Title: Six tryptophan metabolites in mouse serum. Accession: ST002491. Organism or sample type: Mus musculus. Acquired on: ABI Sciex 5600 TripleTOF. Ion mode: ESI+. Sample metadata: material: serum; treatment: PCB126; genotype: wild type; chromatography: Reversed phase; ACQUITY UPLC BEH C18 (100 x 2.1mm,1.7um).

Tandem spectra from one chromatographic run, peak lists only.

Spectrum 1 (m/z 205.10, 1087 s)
- >30%: 123.0781; 149.0209; 149.0267
- 5-30%: 159.0682

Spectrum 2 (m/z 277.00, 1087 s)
- >30%: 206.9951; 229.0693; 231.0867
- 5-30%: 57.0675; 59.0488; 87.0496; 91.0520; 101.0568; 112.9913; 129.8781; 175.0790; 201.1617; 217.8577; 217.8708; 235.1749; 259.1135

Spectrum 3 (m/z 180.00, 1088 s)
- >30%: 52.9482; 53.9496; 73.0290; 108.0743; 138.9686; 152.0748

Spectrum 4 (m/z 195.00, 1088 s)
- >30%: 77.0418; 95.0482; 121.0270; 149.0571; 167.0662; 167.0770
- 5-30%: 65.0392; 79.0530; 91.0547; 93.0331; 95.0598; 121.0220; 123.0798; 139.0809; 152.0539; 159.1181; 163.0855; 177.0860

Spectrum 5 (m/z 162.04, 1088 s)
- >30%: 73.0278; 116.0692
- 5-30%: 57.9352; 70.0635; 72.0394; 125.9675; 134.0655; 144.0645; 145.0880; 146.0983
- <5%: 58.9418; 98.9593; 121.0825; 131.0800

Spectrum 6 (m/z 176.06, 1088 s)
- >30%: 92.9022; 130.0634; 134.9208; 134.9279; 160.1072; 160.1203
- 5-30%: 56.0473; 77.0350; 133.9242; 161.1202

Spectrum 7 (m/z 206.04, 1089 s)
- >30%: 160.0925
- 5-30%: 73.0287; 118.9463

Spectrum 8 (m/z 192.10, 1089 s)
- >30%: 107.0721

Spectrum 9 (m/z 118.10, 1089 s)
- >30%: 58.0655; 59.0725; 76.9343
- 5-30%: 55.9323; 57.9338; 59.9304; 61.9264; 71.9273; 72.9319; 72.9410
- <5%: 51.9437; 100.9596

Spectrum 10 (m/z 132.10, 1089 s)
- >30%: 62.9286; 90.9039
- 5-30%: 55.9352; 61.9294; 73.9383; 103.9535
- <5%: 57.9338; 72.9268; 102.9621

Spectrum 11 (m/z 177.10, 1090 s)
- >30%: 94.8973; 135.9269; 149.0257
- 5-30%: 57.9326; 59.9303; 65.0387; 91.0528; 100.9528; 101.0589; 121.0297; 177.1031
- <5%: 107.0845

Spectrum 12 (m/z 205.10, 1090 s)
- >30%: 57.0343; 91.0546; 117.9531; 123.0780; 160.9841; 205.0965
- 5-30%: 115.0516

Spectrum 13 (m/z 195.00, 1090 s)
- >30%: 77.0400; 95.0477; 121.0266; 149.0607; 163.0768; 167.0682
- 5-30%: 51.0222; 65.0400; 77.0353; 79.0532; 81.0321; 81.0689; 89.0621; 93.0349; 105.0696; 123.0811; 133.0891; 167.0874

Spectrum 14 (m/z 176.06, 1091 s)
- >30%: 132.0865; 134.9330; 160.1043
- 5-30%: 58.9304; 92.0556; 92.9054; 146.0905

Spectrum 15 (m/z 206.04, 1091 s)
- >30%: 73.0271; 115.0722

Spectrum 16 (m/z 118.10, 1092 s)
- >30%: 58.0651; 76.9319
- 5-30%: 59.0734; 59.9292; 72.9402
- <5%: 61.9302

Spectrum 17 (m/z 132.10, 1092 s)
- >30%: 62.9285; 90.9035
- 5-30%: 63.9232; 103.9541
- <5%: 61.9271; 72.9384

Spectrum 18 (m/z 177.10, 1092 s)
- >30%: 94.9004; 135.9263
- 5-30%: 59.9319; 65.0394; 79.0567; 91.0575; 93.0676; 94.9519; 98.9648; 100.9555; 101.0609; 121.1045; 135.1213; 149.0205
- <5%: 57.9353; 100.9683

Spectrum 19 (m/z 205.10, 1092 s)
- >30%: 121.1055; 123.0764; 149.0221
- 5-30%: 65.0395; 77.0408; 79.0541; 91.0535; 93.0711; 123.0892; 128.0692; 187.1129; 205.0978

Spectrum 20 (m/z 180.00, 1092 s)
- >30%: 67.0524; 68.0583; 81.0684; 95.0843; 96.0866; 106.0756; 108.0884; 162.1333
- 5-30%: 78.0445; 108.0798; 110.1075; 120.0876; 162.1394

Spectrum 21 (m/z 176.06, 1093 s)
- >30%: 134.9339; 145.0947
- 5-30%: 67.0468; 78.0416; 91.0580; 92.0582; 92.9055; 93.9010; 99.9615; 105.0667; 160.1112

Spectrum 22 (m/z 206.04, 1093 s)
- >30%: 73.0310; 150.0258; 165.0806
- 5-30%: 67.0526

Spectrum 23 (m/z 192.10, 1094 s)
- >30%: 57.0717

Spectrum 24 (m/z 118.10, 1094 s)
- >30%: 58.0653; 59.0748
- 5-30%: 56.0536; 59.9300; 61.9265; 72.9368; 76.9316

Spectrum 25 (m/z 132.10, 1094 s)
- >30%: 62.9284; 90.9036; 103.9566
- 5-30%: 55.9342

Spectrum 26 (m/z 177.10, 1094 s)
- >30%: 94.9004; 135.9260
- 5-30%: 57.9327; 59.9327; 77.0364; 91.0545; 100.9539; 121.0313; 135.0725; 135.1184; 149.0227; 177.0986
- <5%: 65.0355; 69.0707; 93.0685; 128.9538; 131.0945; 161.0986

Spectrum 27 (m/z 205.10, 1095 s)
- >30%: 65.0351; 91.0445; 93.0733; 121.1019; 123.0798; 145.1024; 149.0235; 177.0764
- 5-30%: 77.0400; 79.0526; 93.0644; 121.0258; 141.0621

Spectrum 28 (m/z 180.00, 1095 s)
- >30%: 67.0555; 68.0558; 80.0599; 81.0713; 82.0718; 91.0560; 96.0926; 106.0683; 119.0856; 134.1041; 136.1178; 162.1385
- 5-30%: 56.0573; 92.0551; 92.0629; 93.0726; 94.0762; 95.0813

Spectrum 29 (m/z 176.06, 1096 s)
- >30%: 77.0367; 93.9042; 105.0664; 106.0678; 120.0919; 134.9262; 144.0904; 160.1108; 161.1234
- 5-30%: 68.0586; 92.0552; 106.0773; 116.0610; 118.0754; 134.1109; 146.0992

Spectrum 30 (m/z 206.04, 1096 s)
- >30%: 56.9641; 73.0321; 82.9766; 112.9909; 115.0588; 130.9980

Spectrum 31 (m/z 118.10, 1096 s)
- >30%: 58.0644
- 5-30%: 56.0466; 59.0735; 59.9302; 61.9273; 76.9301
- <5%: 72.9404

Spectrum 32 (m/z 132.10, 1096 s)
- >30%: 62.9282; 90.9029
- 5-30%: 55.9332; 61.9275; 103.9540

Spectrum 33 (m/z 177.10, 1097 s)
- >30%: 94.9010; 135.9259
- 5-30%: 57.9357; 59.9302; 65.0392; 91.0550; 93.0274; 93.0682; 105.0679; 107.0894; 131.0893; 135.1173
- <5%: 59.0499; 149.0201; 159.0802; 159.1184

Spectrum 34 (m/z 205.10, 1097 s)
- >30%: 91.0543; 123.0778; 149.0266; 205.0970
- 5-30%: 77.0371; 81.0680; 93.0721; 95.0890; 105.0664; 131.0045; 143.0840; 145.1063; 146.0668; 149.0152; 187.1488

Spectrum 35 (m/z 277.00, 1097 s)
- >30%: 79.0521; 81.0727; 87.0426; 91.0493; 93.0683; 110.9774; 117.0859; 121.1027; 133.1034; 147.1190; 161.1359; 175.1084; 175.1490; 201.8829; 207.1377; 235.1634; 259.1936; 259.2094

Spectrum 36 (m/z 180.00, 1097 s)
- >30%: 67.0535; 81.0718; 84.0867; 92.0545; 124.1134; 162.1401
- 5-30%: 51.9410; 55.0550; 68.0577; 77.0354; 79.0536; 82.0730; 98.0671; 108.0783; 108.0845; 138.9681; 162.1322

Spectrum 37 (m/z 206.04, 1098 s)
- >30%: 82.9794; 112.9916; 124.0816; 130.9993
- 5-30%: 56.9623; 59.0501; 68.9642; 81.0684; 98.9768; 115.0782; 165.0734

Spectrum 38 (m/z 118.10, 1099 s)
- >30%: 58.0650; 76.9335
- 5-30%: 57.9332; 59.0724; 59.9290; 61.9292; 72.9365
- <5%: 59.9337

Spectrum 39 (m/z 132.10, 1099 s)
- >30%: 62.9282; 90.9017
- 5-30%: 61.9295; 72.9356; 103.9571; 115.0544

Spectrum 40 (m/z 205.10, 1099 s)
- >30%: 123.0852; 131.0009; 149.0217; 160.0748
- 5-30%: 57.0712; 77.0370; 93.0700

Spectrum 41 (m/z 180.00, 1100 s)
- >30%: 67.0562; 73.0264; 82.0714; 97.9411
- 5-30%: 80.0523; 94.0742; 133.1006; 134.0991

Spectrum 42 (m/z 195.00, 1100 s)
- >30%: 95.0501; 121.0285; 167.0717
- 5-30%: 55.0555; 65.0411; 67.0553; 77.0391; 79.0516; 81.0659; 89.0589; 91.0528; 93.0736; 95.0942; 105.0707; 121.0665; 131.0840; 149.0562; 177.1259

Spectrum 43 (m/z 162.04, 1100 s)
- >30%: 73.0274; 116.0713
- 5-30%: 70.0635; 72.0424; 88.0744; 91.0566; 98.9612; 105.0659; 132.0789; 146.0981
- <5%: 99.9659

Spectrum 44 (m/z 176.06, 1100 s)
- >30%: 93.9050; 160.1172; 161.0771
- 5-30%: 93.8954; 133.9249; 134.9306; 140.0270

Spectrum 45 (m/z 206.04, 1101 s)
- >30%: 56.9651; 115.0764; 131.0017; 183.0903
- 5-30%: 57.0685; 67.0531; 68.9626; 73.0250; 82.9793; 96.0849; 98.9773

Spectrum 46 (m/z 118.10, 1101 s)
- >30%: 58.0650
- 5-30%: 56.0461; 59.0719; 59.9318; 61.9253; 71.9299; 72.9386; 76.9373

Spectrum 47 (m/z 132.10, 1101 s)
- >30%: 62.9293; 90.9036; 103.9549
- 5-30%: 55.9351; 61.9274; 62.9816
- <5%: 63.9297

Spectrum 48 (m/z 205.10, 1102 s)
- >30%: 101.0623; 123.0792; 149.0221
- 5-30%: 67.0606; 91.0505

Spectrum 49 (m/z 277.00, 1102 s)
- >30%: 96.9967; 111.8701; 112.9936; 121.1018; 131.0791; 135.1200; 201.8749; 217.8503; 231.0878; 259.1134; 275.0751
- 5-30%: 57.0353; 87.0450; 112.9836; 117.0686; 129.0660; 165.1313; 259.2020

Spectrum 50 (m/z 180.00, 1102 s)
- >30%: 67.0577; 73.0252; 108.0815; 120.0868; 121.0638; 136.0898; 138.0883
- 5-30%: 79.0569

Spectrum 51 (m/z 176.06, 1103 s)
- >30%: 92.9007; 134.9338; 146.0940; 160.1152
- 5-30%: 57.9324; 93.8979; 133.9278

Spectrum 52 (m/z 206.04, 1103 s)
- >30%: 131.0003
- 5-30%: 56.9671; 57.0362; 72.9385; 73.0265; 81.0736; 82.9756; 82.9795

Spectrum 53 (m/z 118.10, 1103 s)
- >30%: 58.0646
- 5-30%: 59.0732; 59.9312; 61.9301; 72.9369; 73.0271; 76.9320
- <5%: 55.9342; 59.0812; 71.9300

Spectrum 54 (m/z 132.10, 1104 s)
- >30%: 62.9289; 90.9021; 103.9553
- 5-30%: 61.9289; 71.9300; 73.9340
- <5%: 55.9324; 63.9268; 72.9337

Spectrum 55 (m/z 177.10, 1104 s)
- >30%: 94.8990; 135.9280; 149.0243
- 5-30%: 57.9351; 59.0465; 59.9287; 91.0534; 93.0647; 100.9570; 101.0578; 117.9366; 121.0409; 149.0363

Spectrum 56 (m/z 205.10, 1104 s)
- >30%: 60.9406; 116.0579; 123.0866; 149.0242
- 5-30%: 59.0508; 93.0681; 123.0755; 159.0818

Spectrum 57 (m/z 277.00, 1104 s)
- >30%: 55.0551; 87.0478; 107.0907; 127.8657; 135.9256; 217.8618; 217.8835; 259.1514; 259.2457
- 5-30%: 135.1213

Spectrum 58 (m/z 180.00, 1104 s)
- >30%: 73.0307; 81.0590; 96.9388

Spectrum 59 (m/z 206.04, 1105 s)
- >30%: 131.0040
- 5-30%: 73.0310

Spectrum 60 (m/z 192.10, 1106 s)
- >30%: 57.0673

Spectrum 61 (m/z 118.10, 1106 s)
- >30%: 58.0644
- 5-30%: 59.0738; 59.9282; 61.9275; 72.9370; 76.9326; 89.9376
- <5%: 55.9345; 56.0525; 71.9267; 76.9269

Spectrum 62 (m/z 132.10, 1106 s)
- >30%: 62.9287; 90.9015; 103.9541
- 5-30%: 61.9254
- <5%: 55.9352; 71.9303; 73.9379; 90.9428

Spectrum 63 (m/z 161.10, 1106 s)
- >30%: 145.0828; 146.0845; 161.0978
- 5-30%: 77.0399; 84.9556; 84.9614; 91.0492; 91.0606; 93.0725; 114.9565; 119.0825; 132.9751; 133.0684; 133.1005

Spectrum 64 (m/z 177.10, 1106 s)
- >30%: 94.8976; 135.9259; 149.0202
- 5-30%: 57.9332; 59.9300; 65.0354; 87.9433; 91.0510; 98.9615; 100.9561; 126.9667
- <5%: 55.9337; 131.0751; 135.0848

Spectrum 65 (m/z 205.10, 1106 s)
- >30%: 65.0360; 91.0522; 123.0779
- 5-30%: 81.0657; 116.0575; 149.0239

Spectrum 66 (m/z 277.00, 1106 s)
- >30%: 112.9911; 127.8665; 173.0426; 217.8671; 221.1441
- 5-30%: 111.8679; 123.0451; 231.0865; 235.8616

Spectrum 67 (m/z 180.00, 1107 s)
- >30%: 78.9516; 108.0813

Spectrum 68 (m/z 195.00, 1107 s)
- >30%: 77.0383; 95.0478; 121.0284; 149.0589; 167.0700
- 5-30%: 51.0210; 65.0377; 69.0342; 121.0771; 121.0965; 136.0478; 139.0325; 151.0720; 153.9315; 163.0719
- <5%: 81.0695; 177.1676

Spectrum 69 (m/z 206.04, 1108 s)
- >30%: 55.0539

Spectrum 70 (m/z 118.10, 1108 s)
- >30%: 58.0644
- 5-30%: 58.9436; 59.0723; 59.9282; 61.9280; 71.9300; 72.9382; 76.9299
- <5%: 55.9335; 57.9339; 76.9220; 83.9323

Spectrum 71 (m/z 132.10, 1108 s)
- >30%: 62.9290; 90.9014
- 5-30%: 55.9353; 61.9270; 72.9345; 103.9558
- <5%: 73.9385; 77.0399

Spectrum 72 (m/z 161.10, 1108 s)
- >30%: 133.0637; 146.0861; 161.0996
- 5-30%: 77.0377; 90.0472; 115.0508; 124.9659; 128.0458; 128.0578; 146.0766

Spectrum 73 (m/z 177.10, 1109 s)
- >30%: 94.8996; 135.9262
- 5-30%: 55.9358; 57.9335; 59.9286; 93.0276; 93.0691; 98.9591; 100.9603; 121.0277; 126.9652; 149.0211; 159.0762
- <5%: 59.9324; 91.0546; 101.0560; 135.1143; 161.1077

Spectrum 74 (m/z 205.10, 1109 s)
- >30%: 79.0538; 123.0837; 149.0191; 149.0252; 149.0972; 161.1381
